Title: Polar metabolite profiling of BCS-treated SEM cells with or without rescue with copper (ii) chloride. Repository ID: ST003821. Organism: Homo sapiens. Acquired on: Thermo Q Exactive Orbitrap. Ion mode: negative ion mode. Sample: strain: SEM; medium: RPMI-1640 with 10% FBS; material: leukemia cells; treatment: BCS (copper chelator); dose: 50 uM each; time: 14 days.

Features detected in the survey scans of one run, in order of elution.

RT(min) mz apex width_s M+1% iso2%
6.88 275.053 1.2e5 9 - -
6.88 80.780 1.4e6 19 - -
6.88 748.982 8.8e5 21 42 -
6.88 203.017 3.9e5 28 - -
6.88 204.013 3.4e5 21 - -
6.88 214.010 3.1e5 49 - -
6.88 400.949 1.9e5 18 - -
6.88 311.995 1.5e5 19 - -
6.88 95.014 1.3e5 10 - -
6.88 424.968 1.1e5 7 - -
6.88 569.987 9.7e4 7 - -
6.90 444.981 1.2e5 7 - -
6.91 187.022 1.9e6 33 - -
6.91 126.986 1.5e6 38 - -
6.91 319.003 1.4e6 32 - -
6.91 246.023 1.2e6 13 - -
6.91 316.040 1.1e6 27 - -
6.91 384.975 9.6e5 26 21 -
6.91 290.013 5.3e5 3 - -
6.91 274.006 4.7e5 3 - -
6.91 233.015 4.6e5 20 - -
6.91 80.892 4.2e5 24 - -
6.91 288.034 4.1e5 5 - -
6.91 561.989 4.0e5 32 - -
6.91 117.035 3.7e5 9 - -
6.91 248.002 3.2e5 9 - -
6.91 459.905 2.9e5 6 - -
6.91 699.022 2.8e5 25 - -
6.91 249.010 2.6e5 10 - -
6.91 199.022 2.5e5 9 - -
6.91 159.015 2.2e5 7 - -
6.91 154.048 1.7e5 6 - -
6.91 188.035 1.7e5 9 - -
6.91 574.083 1.7e5 27 - -
6.91 180.989 1.6e5 27 - -
6.91 577.042 1.6e5 10 - -
6.91 158.127 1.3e5 10 - -
6.93 261.010 1.1e6 27 17 -
6.93 594.980 1.6e5 36 - -
6.93 75.009 1.1e6 24 - -
6.93 123.009 6.0e5 46 - -
6.93 154.981 4.5e5 10 - -
6.93 216.030 4.3e5 28 - -
6.93 220.008 3.1e5 14 - -
6.93 770.963 2.9e5 19 - -
6.93 293.024 2.5e5 20 - -
6.93 90.750 2.2e5 31 - -
6.93 153.990 2.1e5 6 - -
6.93 440.970 2.1e5 16 - -
6.93 185.082 1.8e5 7 - -
6.93 112.985 1.8e5 7 - -
6.93 100.986 1.3e5 6 - -
6.93 558.993 1.2e5 12 - -
6.95 349.014 2.0e5 27 - -
6.96 119.035 1.1e6 6 - -
6.96 270.042 7.3e5 25 - -
6.96 527.025 5.2e5 6 - -
6.96 201.026 3.6e5 18 - -
6.96 169.087 1.8e5 18 - -
6.96 444.972 1.4e5 40 - -
6.96 492.036 1.3e5 3 - -
6.96 145.051 1.2e5 15 - -
6.98 363.031 3.3e5 6 - -
6.98 593.039 1.9e5 6 - -
6.98 121.029 1.6e6 70 - -
6.98 303.053 6.8e5 6 - -
6.98 291.053 6.3e5 4 - -
6.98 750.980 6.3e5 9 45 -
6.98 386.973 4.7e5 8 - -
6.98 81.002 3.8e5 7 - -
6.98 153.991 3.6e5 12 - -
6.98 376.984 2.6e5 8 - -
6.98 302.057 2.6e5 4 - -
6.98 291.008 2.3e5 8 - -
6.98 153.946 2.1e5 33 - -
6.98 108.003 2.1e5 12 - -
6.98 488.990 1.9e5 4 - -
6.98 560.990 1.8e5 6 - -
6.98 669.051 1.5e5 6 - -
7.00 511.030 1.7e6 6 20 -
7.00 275.058 8.2e5 5 - -
7.00 247.063 7.6e5 5 - -
7.00 288.975 5.2e5 9 - -
7.00 319.048 4.4e5 7 - -
7.00 637.075 4.1e5 6 48 59
7.00 555.022 3.8e5 7 - -
7.00 247.027 3.7e5 8 - -
7.00 619.065 1.8e5 7 - -
7.00 274.058 1.5e5 16 - -
7.00 635.058 1.2e5 6 - -
7.01 117.019 1.4e6 12 - -
7.01 163.025 1.2e6 10 - -
7.01 201.041 1.0e6 9 - -
7.01 273.006 6.5e5 12 - -
7.01 291.036 6.3e5 9 - -
7.01 135.056 5.4e5 9 - -
7.01 521.026 5.1e5 6 - -
7.01 161.046 4.9e5 10 - -
7.01 91.249 4.4e5 9 - -
7.01 122.007 4.3e5 10 - -
7.01 368.984 4.1e5 7 - -
7.01 215.056 4.0e5 12 - -
7.01 378.988 3.7e5 6 - -
7.01 196.041 3.6e5 40 - -
7.01 114.020 3.5e5 10 - -
7.01 157.087 3.5e5 25 - -
7.01 73.029 3.5e5 49 - -
7.01 257.011 3.5e5 6 - -
7.01 301.038 2.9e5 6 - -
7.01 134.049 2.7e5 7 - -
7.01 458.981 2.7e5 7 - -
7.01 233.067 2.7e5 8 - -
7.01 159.997 2.7e5 6 - -
7.01 199.991 2.6e5 9 - -
7.01 137.036 2.4e5 28 - -
7.01 152.035 2.3e5 12 - -
7.01 201.113 2.1e5 9 - -
7.01 227.068 2.0e5 4 - -
7.01 395.173 2.0e5 9 - -
7.01 246.067 1.9e5 4 - -
7.01 368.402 1.9e5 6 - -
7.01 447.089 1.7e5 4 - -
7.01 651.091 1.6e5 4 - -
7.01 317.069 1.6e5 6 - -
7.01 424.975 1.5e5 6 - -
7.01 357.046 1.1e5 15 - -
7.02 434.128 6.4e5 7 - -
7.02 336.065 5.0e5 9 - -
7.02 329.033 2.7e5 6 - -
7.02 313.057 2.2e5 9 - -
7.02 303.072 2.1e5 8 - -
7.02 526.011 1.7e5 7 - -
7.03 101.024 1.8e6 9 - -
7.03 159.011 1.6e6 7 - -
7.03 153.067 1.5e6 9 - -
7.03 197.031 1.3e6 7 - -
7.03 289.056 9.8e5 9 12 -
7.03 392.009 8.9e5 7 - -
7.03 142.015 7.3e5 9 - -
7.03 752.977 6.2e5 9 36 -
7.03 317.033 6.1e5 6 - -
7.03 150.067 5.3e5 9 - -
7.03 158.014 4.8e5 7 - -
7.03 221.067 4.4e5 9 - -
7.03 177.041 4.3e5 10 - -
7.03 202.040 4.1e5 6 - -
7.03 220.179 4.1e5 4 - -
7.03 299.041 4.0e5 6 - -
7.03 243.051 3.5e5 9 - -
7.03 109.041 3.5e5 7 - -
7.03 116.035 3.2e5 15 - -
7.03 311.041 3.1e5 14 - -
7.03 183.030 2.8e5 10 - -
7.03 248.021 2.7e5 10 - -
7.03 493.018 2.3e5 6 - -
7.03 237.062 2.2e5 9 - -
7.03 397.059 2.1e5 6 - -
7.03 401.073 1.9e5 6 - -
7.03 239.020 1.9e5 15 - -
7.03 343.068 1.7e5 14 - -
7.03 345.065 1.5e5 6 - -
7.03 503.104 1.5e5 9 - -
7.03 306.027 1.4e5 9 - -
7.03 315.036 1.4e5 22 - -
7.03 255.990 1.1e5 4 - -
7.05 329.052 1.7e6 9 12 -
7.05 293.051 1.6e6 9 14 -
7.05 605.037 1.6e6 7 32 -
7.05 317.052 1.5e6 9 15 -
7.05 365.039 1.2e6 8 - -
7.05 231.051 1.1e6 17 - -
7.05 365.029 1.0e6 8 - -
7.05 287.041 8.6e5 9 17 66
7.05 292.011 6.7e5 8 - -
7.05 389.013 5.8e5 7 21 -
7.05 389.073 4.7e5 9 - -
7.05 595.975 2.9e5 10 - -
7.05 369.064 2.8e5 6 - -
7.05 297.026 2.8e5 7 - -
7.05 321.046 1.9e5 9 - -
7.05 534.994 1.7e5 6 - -
7.05 523.023 1.4e5 7 - -
7.05 343.012 1.1e5 6 - -
7.05 150.002 1.8e6 7 - -
7.05 275.040 1.5e6 9 8 -
7.05 205.035 1.4e6 9 - -
7.05 415.052 1.2e6 7 15 -
7.05 277.057 1.1e6 8 - -
7.05 525.008 1.0e6 7 - -
7.05 165.067 9.0e5 9 - -
7.05 247.046 8.2e5 10 - -
7.05 199.025 7.9e5 9 - -
7.05 153.056 7.1e5 9 - -
7.05 381.970 7.1e5 9 25 -
7.05 189.041 6.9e5 9 - -
7.05 527.007 6.3e5 7 23 -
7.05 83.014 5.8e5 10 - -
7.05 273.073 5.4e5 8 - -
7.05 71.014 5.4e5 10 - -
7.05 257.031 5.1e5 11 - -
7.05 301.057 5.1e5 11 - -
7.05 85.029 5.0e5 13 - -
7.05 125.024 4.9e5 9 - -
7.05 377.073 4.7e5 12 - -
7.05 111.045 4.5e5 10 - -
7.05 123.045 4.2e5 12 - -
7.05 175.025 4.1e5 19 - -
7.05 151.051 4.0e5 9 - -
7.05 273.062 4.0e5 10 - -
7.05 340.991 3.9e5 9 - -
7.05 629.018 3.9e5 6 29 -
7.05 153.019 3.8e5 12 - -
7.05 207.051 3.8e5 10 - -
7.05 125.002 3.4e5 6 - -
7.05 315.072 3.4e5 5 - -
7.05 174.041 3.2e5 7 - -
7.05 411.038 2.8e5 5 - -
7.05 193.036 2.7e5 6 - -
7.05 269.031 2.6e5 10 - -
7.05 333.027 2.5e5 5 - -
7.05 249.062 2.5e5 4 - -
7.05 127.040 2.4e5 7 - -
7.05 405.068 2.3e5 9 - -
7.05 273.025 2.2e5 9 - -
7.05 333.083 2.1e5 19 - -
7.05 341.052 2.0e5 7 - -
7.05 251.004 1.9e5 9 - -
7.05 347.063 1.8e5 19 - -
7.05 387.057 1.8e5 13 - -
7.05 515.115 1.8e5 5 - -
7.05 350.995 1.8e5 7 - -
7.05 471.078 1.7e5 6 - -
7.05 309.083 1.6e5 12 - -
7.05 338.975 1.5e5 12 - -
7.05 349.078 1.4e5 19 - -
7.05 323.040 1.4e5 12 - -
7.05 126.020 1.4e5 13 - -
7.05 309.985 1.3e5 22 - -
7.05 363.094 1.2e5 3 - -
7.05 255.014 1.2e5 7 - -
7.07 359.062 8.8e5 19 24 -
7.07 359.986 7.2e5 7 22 -
7.07 399.069 6.4e5 6 - -
7.07 437.035 1.8e5 6 - -
7.07 627.022 1.1e5 7 - -
7.08 259.046 1.8e6 21 - -
7.08 143.108 1.2e6 13 - -
7.08 217.035 1.1e6 10 - -
7.08 403.052 9.7e5 6 15 -
7.08 245.030 5.8e5 15 - -
7.08 167.035 5.6e5 9 - -
7.08 187.025 5.1e5 18 - -
7.08 213.041 4.8e5 22 - -
7.08 137.024 4.7e5 13 - -
7.08 171.030 4.7e5 12 - -
7.08 271.046 4.6e5 13 - -
7.08 135.045 4.3e5 13 - -
7.08 331.012 3.7e5 6 - -
7.08 139.040 3.1e5 13 - -
7.08 782.950 2.9e5 12 - -
7.08 501.089 2.8e5 6 - -
7.08 109.066 2.6e5 7 - -
7.08 373.078 2.6e5 17 - -
7.08 192.034 2.4e5 10 - -
7.08 171.066 2.3e5 62 - -
7.08 516.995 2.3e5 8 - -
7.08 323.026 2.2e5 5 - -
7.08 325.038 2.1e5 6 - -
7.08 109.029 2.0e5 10 - -
7.08 103.004 2.0e5 6 - -
7.08 490.906 2.0e5 7 - -
7.08 216.997 1.9e5 7 - -
7.08 337.067 1.7e5 6 - -
7.08 353.052 1.6e5 11 - -
7.08 265.057 1.5e5 45 - -
7.08 203.056 1.5e5 16 - -
7.08 333.046 1.4e5 7 - -
7.08 267.051 1.2e5 7 - -
7.08 452.123 1.1e5 6 - -
7.08 256.046 1.1e5 9 - -
7.10 556.983 3.8e5 6 37 -
7.10 318.738 3.4e5 6 - -
7.10 637.010 3.2e5 8 29 -
7.10 472.020 2.0e5 8 - -
7.10 395.035 2.0e5 24 - -
7.10 361.023 1.9e5 6 - -
7.10 354.011 1.2e5 25 - -
7.10 191.020 1.4e6 13 - -
7.10 263.997 7.9e5 7 22 -
7.10 316.740 7.7e5 4 - -
7.10 387.822 5.9e5 8 - -
7.10 229.083 5.6e5 9 - -
7.10 505.060 5.2e5 6 18 -
7.10 151.026 4.2e5 9 - -
7.10 263.018 3.7e5 9 - -
7.10 155.046 3.6e5 13 - -
7.10 338.016 2.9e5 53 - -
7.10 145.051 2.3e5 55 - -
7.10 577.060 2.1e5 8 - -
7.10 125.061 1.6e5 7 - -
7.10 586.993 1.6e5 8 - -
7.10 86.025 1.5e5 9 - -
7.10 321.985 1.3e5 28 - -
7.10 254.997 1.3e5 4 - -
7.10 307.067 1.2e5 7 - -
7.10 407.084 1.1e5 4 - -
7.12 369.003 2.5e5 20 - -
7.12 658.992 2.0e5 7 29 -
7.12 231.990 1.0e5 9 - -
7.13 152.996 1.6e6 9 - -
7.13 323.062 1.5e6 10 12 -
7.13 548.968 2.7e5 6 26 -
7.13 321.019 2.6e5 8 - -
7.13 389.819 2.4e5 9 - -
7.13 98.025 2.2e5 37 - -
7.13 253.035 1.9e5 12 - -
7.13 203.020 1.7e5 7 - -
7.13 593.055 1.7e5 6 - -
7.13 193.008 1.5e5 9 - -
7.13 211.025 1.4e5 9 - -
7.13 157.014 1.0e5 13 - -
7.15 164.989 7.9e5 30 - -
7.15 229.987 5.7e5 28 - -
7.15 319.067 3.3e5 15 - -
7.15 143.035 2.8e5 12 - -
7.15 303.975 1.5e5 19 - -
7.17 327.960 7.0e5 10 13 10
7.17 372.972 1.4e5 8 - -
7.18 183.000 8.2e5 30 - -
7.18 391.089 3.2e5 16 - -
7.18 296.978 2.5e5 11 - -
7.18 260.049 2.3e5 18 - -
7.18 258.062 2.3e5 11 - -
7.18 351.980 1.8e5 25 - -
7.18 428.934 1.5e5 19 - -
7.18 146.025 1.5e5 19 - -
7.18 429.069 1.5e5 9 - -
7.18 369.047 1.5e5 22 - -
7.18 201.004 1.4e5 13 - -
7.18 398.967 1.3e5 10 - -
7.18 606.055 1.1e5 28 - -
7.18 393.982 9.8e4 19 - -
7.20 285.025 2.0e5 24 - -
7.20 294.994 9.9e4 6 - -
7.20 215.020 6.5e5 12 - -
7.20 274.481 5.5e5 10 25 -
7.20 394.938 4.5e5 18 - -
7.20 394.944 4.3e5 12 - -
7.20 331.068 3.9e5 22 - -
7.20 113.024 2.8e5 18 - -
7.20 283.046 2.2e5 14 - -
7.20 371.063 2.2e5 25 33 -
7.20 394.757 2.0e5 13 - -
7.20 252.486 1.9e5 7 - -
7.20 395.000 1.9e5 18 - -
7.20 240.052 1.8e5 9 - -
7.20 345.047 1.7e5 18 - -
7.20 297.474 1.4e5 13 - -
7.20 112.986 1.1e5 47 - -
7.20 461.904 1.1e5 10 - -
7.22 337.012 1.6e6 105 - -
7.22 361.079 1.8e5 18 - -
7.23 120.070 1.7e6 7 - -
7.23 458.903 9.3e5 15 15 -
7.23 219.051 6.4e5 15 - -
7.23 139.999 4.2e5 10 - -
7.23 157.051 2.8e5 19 - -
7.23 81.046 2.4e5 58 - -
7.23 141.019 2.3e5 19 - -
7.23 163.062 2.0e5 22 - -
7.23 243.023 1.8e5 15 - -
7.23 207.024 1.8e5 43 - -
7.23 395.176 1.7e5 14 - -
7.23 427.941 1.7e5 40 - -
7.23 191.056 1.6e5 6 - -
7.23 198.954 1.5e5 12 - -
7.23 201.113 1.4e5 12 - -
7.23 701.027 1.4e5 12 - -
7.23 372.994 1.2e5 31 - -
7.23 308.990 1.1e5 34 - -
7.25 303.036 1.3e6 28 17 -
7.25 296.476 8.0e5 13 - -
7.25 187.098 5.8e5 22 - -
7.25 791.946 5.1e5 25 - -
7.25 168.008 4.1e5 55 - -
7.25 195.030 3.9e5 13 - -
7.25 135.971 2.5e5 12 - -
7.25 237.125 2.4e5 51 - -
7.25 183.013 2.1e5 59 - -
7.25 455.968 2.0e5 9 - -
7.25 237.487 1.8e5 8 - -
7.25 596.960 1.3e5 12 - -
7.25 335.038 1.3e5 9 - -
7.25 159.030 1.2e5 13 - -
7.25 487.003 1.1e5 10 - -
7.25 185.046 1.1e5 6 - -
7.25 122.033 1.0e5 9 - -
7.25 671.044 1.0e5 4 - -
7.27 255.062 4.0e5 12 - -
7.27 627.951 1.1e5 40 - -
